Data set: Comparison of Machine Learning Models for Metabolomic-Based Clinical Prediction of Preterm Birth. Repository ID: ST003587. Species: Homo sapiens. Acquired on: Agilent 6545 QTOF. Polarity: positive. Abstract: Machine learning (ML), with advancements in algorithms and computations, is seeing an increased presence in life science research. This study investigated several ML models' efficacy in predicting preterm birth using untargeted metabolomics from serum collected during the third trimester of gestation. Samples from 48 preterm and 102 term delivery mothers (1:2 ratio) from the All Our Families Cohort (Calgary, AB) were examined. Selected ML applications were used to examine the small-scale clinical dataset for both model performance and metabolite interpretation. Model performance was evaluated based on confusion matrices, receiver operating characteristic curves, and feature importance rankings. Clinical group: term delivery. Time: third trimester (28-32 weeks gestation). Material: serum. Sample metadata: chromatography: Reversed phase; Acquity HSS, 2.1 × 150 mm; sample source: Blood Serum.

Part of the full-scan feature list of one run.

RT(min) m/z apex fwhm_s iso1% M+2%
3.98 211.058 3.4e2 2 - -
3.98 100.112 3.4e2 4 - -
3.98 154.086 3.7e2 3 - -
3.99 404.215 2.2e3 7 20 -
3.99 144.081 1.9e3 3 18 -
3.99 589.319 1.3e3 7 30 -
3.99 386.204 1.3e3 11 - -
3.99 183.101 1.2e3 7 - -
3.99 499.251 9.3e2 3 - -
3.99 183.063 6.4e2 3 - -
3.99 205.084 4.8e2 3 - -
3.99 203.029 4.5e2 3 - -
3.99 269.099 4.2e2 8 - -
3.99 364.222 3.9e2 6 - -
3.99 478.251 8.5e2 7 - -
3.99 654.346 7.6e2 5 - -
3.99 418.229 3.8e2 11 - -
3.99 557.293 3.6e2 8 - -
4.00 158.048 2.1e3 3 21 -
4.00 189.014 8.4e2 3 - -
4.00 764.430 5.1e2 4 - -
4.00 501.267 4.2e2 5 - -
4.00 388.219 1.6e3 3 25 -
4.00 657.364 8.6e2 11 - -
4.00 154.050 7.8e2 3 - -
4.00 137.534 4.7e2 2 - -
4.00 240.077 4.1e2 2 - -
4.00 427.230 3.9e2 3 - -
4.00 601.319 3.4e2 2 - -
4.00 176.033 3.3e2 2 - -
4.01 151.073 1.0e3 3 - -
4.01 559.308 8.8e2 6 - -
4.02 179.068 1.8e3 3 - -
4.02 113.096 5.3e2 2 - -
4.02 199.058 5.3e2 4 - -
4.02 305.149 5.1e2 5 - -
4.02 307.162 5.1e2 3 - -
4.02 285.130 3.6e2 9 - -
4.03 390.248 1.2e3 3 - -
4.03 255.120 1.1e3 11 - -
4.03 363.161 8.3e2 3 - -
4.03 301.151 4.9e2 3 - -
4.03 204.099 4.7e2 4 - -
4.03 290.158 4.6e2 9 - -
4.03 612.335 3.8e2 15 - -
4.03 444.245 3.8e2 5 - -
4.03 219.109 3.7e2 2 - -
4.03 239.089 1.9e3 4 - -
4.03 700.387 1.2e3 14 38 -
4.03 728.381 4.9e2 6 - -
4.03 265.104 4.6e2 10 - -
4.03 297.128 4.5e2 8 - -
4.04 251.089 5.8e2 6 - -
4.04 281.134 3.5e2 7 - -
4.04 89.940 3.5e2 8 - -
4.04 196.058 7.9e2 4 - -
4.04 192.099 7.1e2 14 - -
4.04 156.102 5.7e2 3 - -
4.04 667.377 4.8e2 7 - -
4.04 283.114 4.4e2 8 - -
4.04 176.105 4.1e2 2 - -
4.04 105.935 4.0e2 10 - -
4.04 317.155 3.8e2 2 - -
4.05 167.067 1.9e3 3 - -
4.05 202.084 5.4e2 3 - -
4.05 294.167 3.4e2 2 - -
4.06 190.084 8.4e2 3 - -
4.07 213.073 1.1e3 3 - -
4.07 463.290 5.0e2 3 - -
4.07 308.688 4.6e2 11 - -
4.08 100.076 1.4e3 6 - -
4.08 95.086 4.5e2 11 - -
4.08 260.185 3.4e2 3 - -
4.08 224.164 3.3e2 2 - -
4.08 169.085 5.3e2 6 - -
4.08 155.107 4.0e2 4 - -
4.09 524.283 8.5e2 8 45 -
4.09 97.065 7.0e2 7 - -
4.09 211.058 4.6e2 3 - -
4.09 366.237 2.0e3 3 20 -
4.09 616.368 6.2e2 13 - -
4.09 331.135 3.4e2 3 - -
4.10 243.120 1.7e3 5 - -
4.10 594.324 1.2e3 13 32 -
4.10 275.080 1.2e3 5 - -
4.10 640.360 1.0e3 11 - -
4.10 219.099 4.1e2 2 - -
4.10 189.014 4.1e2 4 - -
4.10 212.097 4.0e2 9 - -
4.11 441.246 1.1e3 5 - -
4.11 115.041 6.6e2 5 - -
4.11 191.128 3.8e2 4 - -
4.12 211.144 7.0e2 3 - -
4.12 289.125 5.8e2 4 - -
4.12 227.125 5.2e2 7 - -
4.12 449.243 3.7e2 7 - -
4.12 111.968 3.7e2 12 - -
4.12 259.114 1.1e3 6 - -
4.12 255.084 8.4e2 3 - -
4.12 289.151 8.1e2 18 - -
4.12 316.686 4.1e2 3 - -
4.12 127.039 3.8e2 2 - -
4.12 335.659 3.4e2 3 - -
4.13 127.055 5.8e2 3 - -
4.13 199.094 5.0e2 4 - -
4.13 398.204 4.8e2 10 - -
4.13 632.363 4.7e2 4 - -
4.13 91.006 4.1e2 27 - -
4.13 264.125 1.6e3 3 - -
4.14 345.196 5.5e2 5 - -
4.14 141.091 4.6e2 4 - -
4.14 161.560 4.0e2 2 - -
4.14 499.251 3.3e2 4 - -
4.14 116.107 5.4e2 3 - -
4.14 472.241 4.7e2 7 - -
4.15 186.068 1.8e3 3 - -
4.15 295.079 4.7e2 6 - -
4.15 126.091 4.6e2 2 - -
4.15 307.162 4.6e2 8 - -
4.15 371.227 4.0e2 2 - -
4.15 112.028 3.4e2 2 - -
4.15 163.073 1.6e3 3 - -
4.15 188.066 7.1e2 3 - -
4.15 285.130 4.8e2 10 - -
4.15 251.124 4.4e2 3 - -
4.15 129.091 4.4e2 3 - -
4.15 322.211 3.3e2 5 - -
4.16 112.533 5.7e2 4 - -
4.16 257.099 5.8e2 18 - -
4.16 190.084 3.6e2 3 - -
4.17 189.050 9.2e2 3 - -
4.17 221.128 8.9e2 3 - -
4.17 201.110 6.0e2 4 - -
4.17 627.353 5.0e2 24 - -
4.18 287.100 1.1e3 3 - -
4.18 95.049 4.8e2 6 - -
4.18 453.229 4.0e2 6 - -
4.18 753.448 3.9e2 2 - -
4.18 767.429 1.7e3 14 40 -
4.18 253.154 6.7e2 4 - -
4.18 509.272 6.0e2 9 - -
4.18 202.596 5.4e2 4 - -
4.19 213.073 2.2e3 3 - -
4.19 253.104 1.6e3 3 - -
4.19 626.351 1.4e3 15 - -
4.19 202.047 1.0e3 3 - -
4.19 200.164 9.5e2 4 - -
4.19 224.029 8.1e2 3 - -
4.19 165.052 6.4e2 2 - -
4.19 670.376 5.9e2 16 - -
4.19 765.417 4.0e2 23 - -
4.19 160.133 1.7e3 3 - -
4.19 811.455 9.7e2 13 40 -
4.19 333.148 8.9e2 5 - -
4.19 275.137 8.1e2 3 - -
4.19 207.100 5.4e2 6 - -
4.20 180.065 1.7e3 3 - -
4.20 114.128 6.5e2 3 - -
4.20 131.001 3.7e2 11 - -
4.20 291.167 1.4e3 6 - -
4.20 125.059 3.8e2 3 - -
4.20 191.029 3.4e2 2 - -
4.21 345.179 8.9e2 2 - -
4.21 248.126 4.4e2 3 - -
4.21 294.085 5.2e2 6 - -
4.22 136.562 6.6e2 5 - -
4.22 117.091 4.2e2 5 - -
4.22 204.100 4.0e2 3 - -
4.23 193.143 2.0e3 6 - -
4.23 364.724 3.6e2 7 - -
4.23 598.344 3.4e2 4 - -
4.23 197.115 1.3e3 6 - -
4.23 213.012 6.5e2 3 - -
4.23 407.188 5.2e2 4 - -
4.23 727.436 4.3e2 9 - -
4.23 301.095 4.2e2 3 - -
4.23 299.078 3.4e2 3 - -
4.24 123.081 1.2e3 5 - -
4.24 148.562 7.6e2 3 - -
4.24 222.149 4.3e2 4 - -
4.24 163.083 3.6e2 2 - -
4.24 513.303 4.7e2 2 - -
4.24 287.146 3.6e2 4 - -
4.25 610.319 4.2e2 4 - -
4.25 555.313 3.9e2 20 - -
4.25 231.098 3.8e2 4 - -
4.25 116.550 4.8e2 5 - -
4.25 345.082 4.5e2 5 - -
4.25 116.106 4.5e2 3 - -
4.26 229.104 1.5e3 6 - -
4.26 278.099 9.5e2 6 - -
4.26 364.222 7.8e2 11 - -
4.26 253.141 7.4e2 3 - -
4.26 635.351 6.0e2 8 - -
4.26 129.091 5.6e2 3 - -
4.26 90.028 3.7e2 19 - -
4.28 258.169 3.5e2 2 - -
4.28 303.156 8.8e2 2 - -
4.28 233.126 5.1e2 3 - -
4.28 478.308 3.6e2 2 - -
4.29 203.139 1.0e3 4 - -
4.29 169.085 9.0e2 6 - -
4.29 705.392 7.1e2 14 43 -
4.29 361.152 3.9e2 4 - -
4.29 162.127 3.4e2 3 - -
4.29 109.064 3.3e2 1 - -
4.29 245.135 8.6e2 4 - -
4.29 177.052 6.6e2 3 - -
4.29 179.154 5.4e2 3 - -
4.29 297.189 5.1e2 4 - -
4.29 372.221 4.4e2 10 - -
4.29 450.743 4.2e2 11 - -
4.29 134.118 3.6e2 4 - -
4.30 186.149 2.2e3 3 - -
4.30 314.217 1.4e3 3 - -
4.30 208.094 8.4e2 3 - -
4.30 205.084 3.3e2 3 - -
4.30 191.068 2.0e3 5 - -
4.30 737.419 9.8e2 22 - -
4.30 653.368 9.6e2 18 - -
4.30 227.089 9.4e2 4 - -
4.30 273.130 6.0e2 3 - -
4.30 243.120 4.9e2 6 - -
4.30 636.351 4.1e2 7 - -
4.31 238.180 2.0e3 4 16 -
4.31 194.115 1.5e3 3 - -
4.31 441.738 6.9e2 12 - -
4.31 552.314 7.3e2 6 - -
4.31 923.526 4.2e2 11 - -
4.31 513.268 3.8e2 3 - -
4.32 135.080 7.5e2 3 - -
4.32 781.443 5.1e2 20 48 -
4.32 254.174 4.1e2 2 - -
4.32 574.357 3.4e2 3 - -
4.32 363.198 1.5e3 4 - -
4.32 432.279 1.3e3 3 - -
4.32 397.243 1.2e3 3 - -
4.32 224.126 1.0e3 6 - -
4.32 420.258 4.3e2 11 - -
4.32 154.123 3.6e2 3 - -
4.33 560.312 4.3e2 10 - -
4.33 313.152 3.8e2 3 - -
4.34 456.248 8.8e2 4 - -
4.34 386.204 9.8e2 4 - -
4.35 165.102 7.6e2 3 - -
4.35 125.071 7.6e2 3 - -
4.35 198.047 5.6e2 3 - -
4.35 111.968 3.3e2 12 - -
4.35 400.219 1.1e3 13 - -
4.35 263.149 1.1e3 3 - -
4.35 214.105 8.0e2 3 - -
4.36 419.756 7.2e2 12 - -
4.36 247.141 1.6e3 3 - -
4.36 878.497 1.3e3 12 - -
4.36 430.747 4.1e2 9 - -
4.37 114.091 1.2e3 4 - -
4.37 862.495 7.2e2 13 - -
4.37 498.275 4.7e2 21 - -
4.37 620.340 4.6e2 17 - -
4.37 105.934 3.9e2 17 - -
4.37 63.003 3.8e2 4 - -
4.37 763.434 2.1e3 18 - -
4.37 139.075 1.5e3 6 - -
4.38 879.500 5.9e2 13 - -
4.38 816.460 4.8e2 17 55 -
4.38 583.309 4.2e2 6 - -
4.38 179.067 4.0e2 6 - -
4.38 765.438 3.5e2 13 - -
4.39 207.063 6.3e2 33 - -
4.39 246.022 6.1e2 2 - -
4.39 166.122 1.8e3 3 - -
4.39 528.289 4.9e2 17 - -
4.39 153.090 3.7e2 4 - -
4.40 248.125 1.7e3 3 - -
4.40 303.141 1.1e3 8 - -
4.40 238.101 8.7e2 2 - -
4.40 456.259 4.7e2 4 - -
4.40 119.960 4.6e2 74 - -
4.40 501.293 1.2e3 8 - -
4.40 293.084 9.1e2 3 - -
4.40 478.309 6.2e2 8 - -
4.41 235.070 7.9e2 2 - -
4.41 173.108 6.6e2 4 - -
4.41 427.753 4.0e2 10 - -
4.41 118.122 1.1e3 253 - -
4.41 161.057 5.0e2 5 - -
4.41 377.177 4.9e2 2 - -
4.41 442.239 3.8e2 10 - -
4.41 451.214 3.3e2 2 - -
4.42 243.120 4.0e2 8 - -
4.42 89.940 3.4e2 10 - -
4.42 225.073 8.7e2 7 - -
4.42 529.297 5.0e2 25 - -
4.43 477.306 2.2e3 9 - -
4.43 69.070 6.5e2 4 - -
4.43 109.101 5.3e2 8 - -
4.43 380.253 3.8e2 2 - -
4.43 512.287 3.5e2 9 - -
4.44 506.276 7.8e2 14 - -
4.44 183.101 7.8e2 4 - -
4.44 231.090 6.5e2 3 - -
4.44 738.421 4.7e2 24 - -
4.44 169.120 7.6e2 3 - -
4.44 283.115 6.0e2 10 - -
4.44 238.112 5.9e2 4 - -
4.44 663.382 4.6e2 11 - -
4.44 420.733 4.2e2 4 - -
4.45 303.166 8.0e2 14 - -
4.45 497.272 1.7e3 21 49 -
4.46 972.558 1.5e3 12 - -
4.46 347.159 1.2e3 3 - -
4.46 749.380 6.9e2 3 - -
4.46 279.120 4.2e2 4 - -
4.46 258.131 1.1e3 8 - -
4.46 746.418 6.4e2 5 63 -
4.46 433.280 3.3e2 4 - -
4.47 193.084 1.8e3 6 - -
4.47 257.099 8.3e2 6 - -
4.47 486.281 6.4e2 14 56 -
4.47 253.153 5.4e2 3 - -
4.47 583.824 4.6e2 12 - -
4.47 476.304 1.0e3 3 - -
4.47 209.115 4.3e2 6 - -
4.47 505.272 3.8e2 13 - -
4.47 90.028 3.5e2 6 - -
4.48 764.436 9.4e2 19 - -
4.48 251.088 6.1e2 5 - -
4.48 222.110 5.5e2 4 - -
4.48 285.130 5.5e2 4 - -
4.48 973.563 5.5e2 15 - -
4.48 542.312 3.5e2 4 - -
4.49 874.502 1.6e3 16 - -
4.49 511.287 8.2e2 18 - -
4.49 155.107 4.8e2 2 - -
4.49 483.287 4.6e2 8 - -
4.49 494.273 4.4e2 12 - -
4.49 584.326 4.0e2 11 - -
4.49 111.968 3.6e2 16 - -
4.49 475.290 8.2e2 14 55 -
4.49 989.565 8.0e2 12 50 -
4.49 204.099 6.1e2 4 - -
4.49 126.091 5.6e2 5 - -
4.49 506.779 5.4e2 12 - -
4.49 565.190 3.4e2 2 - -
4.49 291.167 3.4e2 2 - -
4.50 255.119 1.1e3 8 - -
4.50 407.224 1.0e3 3 - -
4.50 123.091 6.9e2 20 - -
4.50 240.180 5.6e2 3 - -
4.50 101.060 4.4e2 9 - -
4.50 190.085 3.6e2 2 - -
4.50 412.219 3.4e2 3 - -
4.50 561.811 8.4e2 12 - -
4.50 848.487 7.4e2 23 - -
4.50 286.200 4.0e2 3 - -
4.51 175.074 1.0e3 3 - -
4.51 254.136 9.7e2 3 - -
4.51 341.216 8.9e2 3 - -
4.51 185.128 5.1e2 3 - -
4.51 344.194 8.8e2 4 - -
4.51 179.067 6.5e2 4 - -
4.51 232.154 4.3e2 2 - -
4.51 107.966 3.3e2 7 - -
4.52 875.503 7.4e2 19 47 -
4.52 892.511 5.9e2 18 - -
4.52 120.080 4.5e2 4 - -
4.52 553.308 1.3e3 11 45 -
4.52 258.242 5.6e2 3 - -
4.52 504.279 4.0e2 14 82 -
4.53 89.008 5.8e2 80 - -
4.53 562.313 5.7e2 12 - -
4.53 476.267 5.6e2 13 - -
4.53 221.078 5.0e2 7 - -
4.53 153.091 3.6e2 7 - -
4.53 639.358 5.7e2 15 - -
4.53 186.112 3.9e2 2 - -
4.54 552.806 1.6e3 11 37 -
4.54 260.154 4.8e2 10 - -
4.54 172.096 4.4e2 3 - -
4.54 191.029 3.9e2 3 - -
4.54 560.315 3.4e2 11 - -
4.55 229.105 1.4e3 5 - -
4.55 280.173 8.4e2 5 - -
4.55 568.789 5.1e2 4 - -
4.55 731.408 4.7e2 13 - -
4.55 192.099 1.4e3 3 - -
4.55 560.807 3.6e2 21 - -
4.55 590.547 3.5e2 3 - -
4.56 608.340 1.8e3 16 - -
4.56 514.306 1.0e3 10 - -
4.56 166.086 7.0e2 3 - -
4.56 559.814 4.8e2 20 - -
4.56 857.486 4.0e2 11 76 -
4.56 597.850 3.6e2 10 - -
4.56 295.115 3.4e2 11 - -
4.56 125.049 3.3e2 2 - -
4.56 985.570 9.8e2 19 - -
4.56 530.824 6.0e2 12 96 -
4.56 538.822 3.8e2 8 - -
4.56 639.860 3.7e2 9 - -
